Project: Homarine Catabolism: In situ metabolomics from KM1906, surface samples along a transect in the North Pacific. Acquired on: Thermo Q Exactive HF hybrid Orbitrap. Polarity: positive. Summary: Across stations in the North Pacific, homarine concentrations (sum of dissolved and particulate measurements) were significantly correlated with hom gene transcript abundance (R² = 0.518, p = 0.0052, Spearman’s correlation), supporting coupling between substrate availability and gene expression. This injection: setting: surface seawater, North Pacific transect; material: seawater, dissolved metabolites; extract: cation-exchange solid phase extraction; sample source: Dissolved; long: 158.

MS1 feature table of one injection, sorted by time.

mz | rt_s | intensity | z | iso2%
115.076 | 316 | 1.8e4 | - | -
602.083 | 316 | 1.6e4 | - | -
105.045 | 317 | 3.7e4 | - | -
427.109 | 317 | 2.6e4 | - | -
182.118 | 317 | 2.3e4 | - | -
104.037 | 317 | 1.8e4 | - | -
359.205 | 317 | 1.6e4 | - | -
285.201 | 318 | 6.4e4 | - | -
187.051 | 318 | 4.4e4 | - | -
404.033 | 318 | 3.2e4 | - | -
362.900 | 318 | 3.0e4 | - | -
117.066 | 318 | 2.6e4 | - | -
228.123 | 318 | 2.2e4 | - | -
150.092 | 318 | 1.5e4 | - | -
193.134 | 319 | 2.4e4 | - | -
230.045 | 319 | 2.3e4 | - | -
141.114 | 319 | 7.7e4 | - | -
135.097 | 319 | 5.8e4 | - | -
319.055 | 319 | 5.5e4 | - | -
128.071 | 319 | 3.2e4 | - | -
354.994 | 319 | 2.4e4 | - | -
186.113 | 319 | 1.8e4 | - | -
210.029 | 319 | 1.6e4 | - | -
313.144 | 320 | 8.2e4 | - | -
140.082 | 320 | 2.2e4 | - | -
226.211 | 320 | 1.5e4 | - | -
286.213 | 321 | 3.7e4 | - | -
141.509 | 321 | 3.1e4 | - | -
134.118 | 321 | 2.7e4 | - | -
428.276 | 321 | 2.0e4 | - | -
101.060 | 321 | 2.0e4 | - | -
98.091 | 322 | 6.0e4 | - | -
181.108 | 322 | 2.5e4 | - | -
181.015 | 322 | 1.9e4 | - | -
93.041 | 323 | 5.3e4 | - | -
148.994 | 323 | 4.5e4 | - | -
357.099 | 323 | 2.6e4 | - | -
96.077 | 323 | 2.4e4 | - | -
183.161 | 323 | 2.2e4 | - | -
125.083 | 323 | 2.0e4 | - | -
97.992 | 324 | 1.7e4 | - | -
140.144 | 325 | 3.1e4 | - | -
127.051 | 325 | 2.7e4 | - | -
107.086 | 325 | 2.3e4 | - | -
399.110 | 326 | 4.2e4 | - | -
132.066 | 326 | 3.5e4 | - | -
170.154 | 326 | 2.1e4 | - | -
158.097 | 326 | 1.8e4 | - | -
100.040 | 326 | 1.8e4 | - | -
680.481 | 327 | 2.7e4 | - | -
91.055 | 328 | 6.2e4 | - | -
68.050 | 328 | 2.5e4 | - | -
475.299 | 328 | 2.3e4 | - | -
160.097 | 329 | 2.6e4 | - | -
113.079 | 329 | 2.0e4 | - | -
126.066 | 329 | 1.8e4 | - | -
134.091 | 329 | 6.8e4 | - | -
207.018 | 329 | 4.3e4 | - | -
151.092 | 329 | 3.4e4 | - | -
178.986 | 329 | 3.0e4 | - | -
492.325 | 330 | 6.3e4 | - | -
161.096 | 330 | 5.6e4 | - | -
140.107 | 330 | 4.8e4 | - | -
708.513 | 330 | 4.3e4 | 1 | -
75.094 | 330 | 3.0e4 | - | -
181.108 | 330 | 2.5e4 | - | -
209.013 | 330 | 2.1e4 | - | -
212.212 | 331 | 4.6e4 | - | -
141.162 | 331 | 3.9e4 | - | -
225.135 | 331 | 2.5e4 | - | -
140.986 | 331 | 2.3e4 | - | -
384.146 | 331 | 2.2e4 | - | -
265.178 | 331 | 1.9e4 | - | -
98.091 | 332 | 7.3e4 | - | -
290.269 | 332 | 5.7e4 | - | -
178.123 | 332 | 2.5e4 | - | -
156.991 | 332 | 2.3e4 | - | -
147.081 | 332 | 1.9e4 | - | -
131.082 | 332 | 1.9e4 | - | -
133.084 | 333 | 4.1e4 | - | -
193.134 | 333 | 3.0e4 | - | -
105.045 | 334 | 4.0e4 | - | -
141.510 | 334 | 3.8e4 | - | -
384.359 | 334 | 3.4e4 | - | -
78.035 | 334 | 2.5e4 | - | -
134.091 | 335 | 6.4e4 | - | -
220.134 | 335 | 6.2e4 | - | -
125.091 | 335 | 5.3e4 | - | -
226.160 | 335 | 5.0e4 | - | -
180.096 | 335 | 4.3e4 | - | -
227.321 | 335 | 3.2e4 | - | -
332.186 | 335 | 2.4e4 | - | -
313.177 | 335 | 2.4e4 | - | -
140.640 | 336 | 4.3e4 | - | -
193.002 | 336 | 3.7e4 | - | -
128.144 | 336 | 2.7e4 | - | -
136.102 | 336 | 2.3e4 | - | -
234.186 | 337 | 4.5e4 | - | -
198.186 | 337 | 3.1e4 | - | -
136.101 | 337 | 2.4e4 | - | -
